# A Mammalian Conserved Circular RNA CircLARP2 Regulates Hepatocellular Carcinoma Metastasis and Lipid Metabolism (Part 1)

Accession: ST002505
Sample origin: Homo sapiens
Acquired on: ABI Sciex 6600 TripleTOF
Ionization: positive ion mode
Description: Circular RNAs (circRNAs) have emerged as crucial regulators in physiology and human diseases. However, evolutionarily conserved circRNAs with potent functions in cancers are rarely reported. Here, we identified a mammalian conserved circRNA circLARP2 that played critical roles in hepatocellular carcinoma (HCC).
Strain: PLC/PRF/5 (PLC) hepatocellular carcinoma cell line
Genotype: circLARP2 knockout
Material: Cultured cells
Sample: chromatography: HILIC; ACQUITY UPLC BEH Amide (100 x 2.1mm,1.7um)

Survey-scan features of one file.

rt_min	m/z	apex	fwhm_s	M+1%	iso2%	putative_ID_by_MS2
5.61	498.113	2.7e4	5	22	10
5.61	651.164	2.5e4	4	26	12
5.61	804.215	2.3e4	3	-	-
5.62	154.058	4.1e5	5	6	1
5.62	136.047	3.9e5	6	4	-
5.62	176.040	2.5e5	6	7	-
5.62	307.109	1.8e5	4	11	1
5.62	460.159	3.9e4	4	21	-
5.63	285.128	8.5e4	5	-	-
5.63	438.176	3.2e4	5	26	-
5.68	186.994	2.9e4	4	-	-
5.68	128.953	2.8e4	4	-	-
5.68	268.997	2.7e4	4	-	-
5.68	337.144	2.7e4	3	-	-
5.69	184.093	7.3e4	5	-	-
5.71	162.112	2.0e6	5	6	-	C7H16NO3+
5.71	118.060	2.3e4	5	-	-	C3H8N3O2+
5.73	587.147	4.6e4	7	19	-
5.73	728.185	2.6e4	5	23	7
5.74	446.108	1.2e5	8	16	4
5.74	164.028	1.2e5	9	6	1
5.74	305.069	1.1e5	8	9	-
5.75	120.065	2.0e5	11	6	-	threonine, C4H9NO3 [M+H]+
5.76	74.060	1.1e5	11	4	-
5.76	102.054	9.3e4	11	6	-
5.76	146.092	2.5e4	5	8	-	4-guanidinobutanoic acid, C5H11N3O2 [M+H]+
5.78	335.095	4.1e5	4	9	2
5.78	351.068	1.9e5	6	12	7
5.79	144.101	1.1e5	5	8	-	C7H14NO2+
5.79	455.108	2.3e4	7	17	-
5.81	197.090	4.9e4	7	9	-
5.82	129.065	4.0e5	6	5	-	C5H9N2O2+
5.82	83.059	9.9e4	7	4	-
5.82	247.058	6.6e4	4	7	-
5.82	269.039	4.3e4	4	7	-
5.82	291.021	3.6e4	4	7	-
5.89	156.076	3.8e4	9	-	-	C6H10N3O2+
5.89	184.072	2.9e4	8	6	-
5.92	261.145	4.0e4	5	12	5
5.92	148.042	3.5e4	7	7	5	C5H10NO2S+
5.93	365.103	4.9e4	5	-	-
5.94	381.077	3.4e4	4	-	-
5.96	229.154	4.3e4	5	13	-
5.97	217.128	1.6e5	5	11	13
5.98	406.132	4.1e5	4	13	2
5.98	422.105	1.9e5	4	12	7
6.00	104.070	3.2e4	6	5	-
6.01	87.043	3.1e4	12	5	-	C4H7O2+
6.05	241.154	1.0e5	5	12	1
6.05	261.145	2.5e4	5	-	-
6.06	231.170	6.3e4	5	-	-
6.10	146.116	1.7e6	5	6	1
6.16	406.131	9.4e4	3	15	-
6.16	422.103	6.4e4	3	17	10
6.16	170.091	3.8e4	5	-	-
6.16	483.107	3.4e4	3	17	-
6.16	467.133	3.0e4	3	20	-
6.16	365.103	2.8e4	4	-	-
6.16	171.086	2.4e4	4	11	7
6.17	279.100	7.2e4	4	-	-
6.17	285.154	4.8e4	4	15	2
6.21	160.133	2.4e5	5	10	1
6.21	361.209	5.1e4	8	-	-
6.22	665.743	3.8e4	5	13	-
6.23	810.264	3.3e4	6	31	-
6.24	258.109	8.9e6	6	7	1
6.24	515.212	1.2e6	4	17	4	C16H41N2O12P2+
6.24	537.193	8.6e5	8	17	4	C16H40N2NaO12P2+
6.24	794.294	6.1e5	6	25	7
6.24	104.106	2.1e5	8	7	-
6.24	343.198	6.2e4	5	20	3
6.24	1051.396	5.2e4	4	41	16
6.24	257.312	4.1e4	7	5	-
6.28	553.166	8.2e4	8	-	-	C16H40KN2O12P2+
6.29	291.118	4.5e4	6	19	4
6.31	249.053	5.8e4	10	8	6	C8H13N2O5S+
6.32	311.122	3.9e4	6	18	-	C14H19N2O6+
6.34	280.092	1.6e6	5	8	1
6.34	296.066	3.6e5	5	10	9
6.34	221.018	3.6e4	13	7	-
6.34	467.133	3.4e4	5	24	-
6.34	285.154	2.8e4	6	18	-
6.35	483.107	2.4e4	4	18	12
6.37	247.127	3.2e4	6	-	-
6.38	203.052	3.5e5	5	5	1
6.38	198.084	2.9e4	6	-	-
6.40	178.057	7.6e4	4	7	-
6.40	517.129	5.9e4	4	13	3
6.42	170.092	9.7e4	16	8	-	C7H12N3O2+
6.42	260.027	3.0e4	6	7	-
6.43	238.044	1.5e5	5	6	1
6.43	734.102	1.0e5	5	16	5
6.43	971.140	8.8e4	4	22	6
6.43	497.063	5.2e4	5	12	-
6.43	987.112	3.3e4	4	24	12
6.43	750.077	3.0e4	5	19	11
6.43	195.002	2.8e4	5	-	-
6.43	254.019	2.4e4	4	8	8
6.44	216.063	1.3e5	5	6	2
6.44	198.053	3.4e4	5	7	-
